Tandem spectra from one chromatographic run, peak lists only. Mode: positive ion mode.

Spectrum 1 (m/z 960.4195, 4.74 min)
strong (>30%): 960.409
medium (5-30%): 237.973 237.990 436.997 592.082 799.742 957.424

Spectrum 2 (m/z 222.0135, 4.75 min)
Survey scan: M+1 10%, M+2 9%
strong (>30%): 98.981
medium (5-30%): 70.067 84.039 87.043 96.048 126.060 138.056 144.059

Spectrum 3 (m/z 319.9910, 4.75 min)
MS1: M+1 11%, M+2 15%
strong (>30%): 222.011
medium (5-30%): 40.960 237.973

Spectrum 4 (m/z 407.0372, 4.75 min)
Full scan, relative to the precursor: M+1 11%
strong (>30%): 237.992
medium (5-30%): 208.010 248.935
weak (<5%): 94.929 205.952 207.961 207.981 209.020 226.963

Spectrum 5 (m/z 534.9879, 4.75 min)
strong (>30%): 237.988

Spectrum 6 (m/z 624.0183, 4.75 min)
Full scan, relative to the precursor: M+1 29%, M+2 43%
strong (>30%): 237.983
medium (5-30%): 225.975
weak (<5%): 425.010 437.018

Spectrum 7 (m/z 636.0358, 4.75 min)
strong (>30%): 237.986
medium (5-30%): 437.015

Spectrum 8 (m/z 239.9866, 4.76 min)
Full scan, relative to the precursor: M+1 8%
strong (>30%): 40.962
medium (5-30%): 165.065

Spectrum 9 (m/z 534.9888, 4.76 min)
strong (>30%): 237.988

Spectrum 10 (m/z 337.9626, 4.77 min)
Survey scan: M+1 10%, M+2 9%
strong (>30%): 40.960 94.930 96.929 176.874 237.979 239.988 240.004 243.921
medium (5-30%): 136.941 137.944 138.938 139.932 139.938 141.944

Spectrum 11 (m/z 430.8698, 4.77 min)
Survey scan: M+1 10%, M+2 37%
strong (>30%): 136.939
medium (5-30%): 234.919

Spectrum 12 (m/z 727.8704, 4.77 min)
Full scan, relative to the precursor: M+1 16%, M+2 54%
strong (>30%): 237.988 335.967 433.942
medium (5-30%): 234.915 332.894 335.903 531.920
weak (<5%): 333.889 334.894

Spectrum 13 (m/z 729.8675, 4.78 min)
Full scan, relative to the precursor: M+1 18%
strong (>30%): 237.986 239.984 335.965 337.959 433.942 435.935
medium (5-30%): 176.880 234.922 236.922 332.889 334.894 336.967 433.868 434.946 473.876 533.915
weak (<5%): 136.937 138.939 178.870 236.903 236.931 333.902 335.895 341.891 359.908 372.832 374.823 430.874 434.858 439.890 531.910 533.931 537.851

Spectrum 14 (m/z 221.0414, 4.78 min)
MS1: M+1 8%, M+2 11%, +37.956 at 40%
strong (>30%): 40.963 158.062

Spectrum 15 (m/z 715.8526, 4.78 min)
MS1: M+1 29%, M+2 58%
strong (>30%): 225.971 323.948 421.922
medium (5-30%): 136.938 234.918 332.902
weak (<5%): 176.865 237.982 239.980 321.946 419.925 510.727 519.894 519.917 608.716

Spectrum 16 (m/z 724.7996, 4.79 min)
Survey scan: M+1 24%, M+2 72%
strong (>30%): 234.920 332.892
medium (5-30%): 136.938 430.871 528.846

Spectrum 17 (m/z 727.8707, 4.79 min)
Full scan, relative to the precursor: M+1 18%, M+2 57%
strong (>30%): 237.984 335.965 433.948
medium (5-30%): 234.909 332.899 333.892 334.889 531.921

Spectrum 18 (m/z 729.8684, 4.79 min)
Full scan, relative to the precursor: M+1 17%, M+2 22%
strong (>30%): 237.982 239.982 335.965 337.964 433.945 435.938
medium (5-30%): 136.939 176.878 234.915 236.916 332.887 334.900 473.886 533.906
weak (<5%): 235.920 237.262 238.993 333.882 333.908 335.906 336.880 336.963 336.988 372.827 374.818 375.842 375.902 432.883 433.892 434.953 471.890 472.819 473.901 531.905 531.924 537.839

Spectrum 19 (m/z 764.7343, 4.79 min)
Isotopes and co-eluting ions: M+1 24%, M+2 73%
strong (>30%): 176.875 372.835 470.810
medium (5-30%): 568.785 568.808
weak (<5%): 136.929 136.939 234.911 470.762 608.727

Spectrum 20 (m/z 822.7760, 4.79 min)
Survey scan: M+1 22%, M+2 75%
strong (>30%): 332.892 430.862 528.850
medium (5-30%): 136.939 234.918 626.811

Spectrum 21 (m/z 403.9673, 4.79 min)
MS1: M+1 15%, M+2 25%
strong (>30%): 208.012
medium (5-30%): 136.939
weak (<5%): 109.913 207.919 207.982

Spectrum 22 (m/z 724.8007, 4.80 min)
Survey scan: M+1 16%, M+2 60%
strong (>30%): 332.897
medium (5-30%): 234.918 430.868 528.846
weak (<5%): 136.939

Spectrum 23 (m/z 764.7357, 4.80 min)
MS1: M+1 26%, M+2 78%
strong (>30%): 176.877 372.827 470.807
medium (5-30%): 332.892 568.785
weak (<5%): 136.939 234.918

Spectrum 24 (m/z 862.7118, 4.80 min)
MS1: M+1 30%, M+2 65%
strong (>30%): 372.829 470.807 568.788 666.743
medium (5-30%): 176.873
weak (<5%): 136.941 234.915 332.899 606.759 764.716

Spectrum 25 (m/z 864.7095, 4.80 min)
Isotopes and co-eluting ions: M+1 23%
strong (>30%): 372.835 374.818 470.798 472.810 568.788 570.771 668.729
medium (5-30%): 176.867 178.886 234.909 332.881 373.837 510.746 510.765 526.783 608.699 608.744 666.743 706.697 706.764 766.730 804.683
weak (<5%): 136.938 136.951 178.869 236.914 237.984 332.904 336.898 430.857 430.880 432.874 471.802 510.704 510.717 528.859

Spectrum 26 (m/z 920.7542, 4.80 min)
strong (>30%): 332.889 528.846 626.822
medium (5-30%): 234.918 430.880
weak (<5%): 136.939

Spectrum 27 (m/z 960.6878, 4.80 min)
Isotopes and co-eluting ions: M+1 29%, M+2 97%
strong (>30%): 568.775 666.747 764.751
medium (5-30%): 234.913 332.899 372.824 470.813
weak (<5%): 528.872 862.703

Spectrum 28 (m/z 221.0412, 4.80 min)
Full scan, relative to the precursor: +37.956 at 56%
strong (>30%): 40.963

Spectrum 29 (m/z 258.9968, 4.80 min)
strong (>30%): 40.960 138.935

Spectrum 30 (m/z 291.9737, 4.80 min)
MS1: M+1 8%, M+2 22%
strong (>30%): 94.929 194.002

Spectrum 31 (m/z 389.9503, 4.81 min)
strong (>30%): 193.998
medium (5-30%): 136.941

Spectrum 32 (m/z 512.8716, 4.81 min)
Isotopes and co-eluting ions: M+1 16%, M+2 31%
strong (>30%): 136.938 218.938 234.920
medium (5-30%): 316.933

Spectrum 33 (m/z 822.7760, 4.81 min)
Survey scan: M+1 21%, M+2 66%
strong (>30%): 332.894 430.874 528.853
medium (5-30%): 234.915
weak (<5%): 136.939 626.843

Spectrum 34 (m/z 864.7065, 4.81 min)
strong (>30%): 372.818 372.837 374.821 470.807 472.797 568.785 570.770 668.755
medium (5-30%): 136.936 176.876 178.869 234.920 236.916 332.884 334.892 510.736 526.777 528.827 567.030 608.713 608.737 626.843 626.857 666.736 666.783 668.700 706.660 706.693
weak (<5%): 136.943 373.652 430.836 430.883 469.366 471.783 510.762 526.758

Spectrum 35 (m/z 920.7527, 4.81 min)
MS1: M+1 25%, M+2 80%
strong (>30%): 332.897 528.853 626.825
medium (5-30%): 234.922 430.874

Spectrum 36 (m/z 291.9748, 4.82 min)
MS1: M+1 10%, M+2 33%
strong (>30%): 94.930 193.996

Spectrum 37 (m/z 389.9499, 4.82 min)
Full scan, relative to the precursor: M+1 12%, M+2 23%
strong (>30%): 194.000
medium (5-30%): 136.938

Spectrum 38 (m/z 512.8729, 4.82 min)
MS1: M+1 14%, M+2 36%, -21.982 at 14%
strong (>30%): 136.939 234.913
medium (5-30%): 218.950 316.918

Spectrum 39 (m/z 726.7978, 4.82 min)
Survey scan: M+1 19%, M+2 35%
strong (>30%): 234.915 332.894 334.897
medium (5-30%): 136.946 176.878 236.916 372.832 430.880 432.874 530.836
weak (<5%): 470.810

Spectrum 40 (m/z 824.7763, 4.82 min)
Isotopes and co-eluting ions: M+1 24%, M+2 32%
strong (>30%): 332.894 334.897 432.866 528.840 530.855
medium (5-30%): 234.915 236.918 372.837 430.880 470.798 568.795 628.846
weak (<5%): 136.938 333.890 529.849 568.758 628.860

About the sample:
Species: Homo sapiens
MS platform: ABI Sciex 6600 TripleTOF
Strain: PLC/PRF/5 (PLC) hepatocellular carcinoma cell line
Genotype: circLARP2 knockout
Material: Cultured cells
Sample: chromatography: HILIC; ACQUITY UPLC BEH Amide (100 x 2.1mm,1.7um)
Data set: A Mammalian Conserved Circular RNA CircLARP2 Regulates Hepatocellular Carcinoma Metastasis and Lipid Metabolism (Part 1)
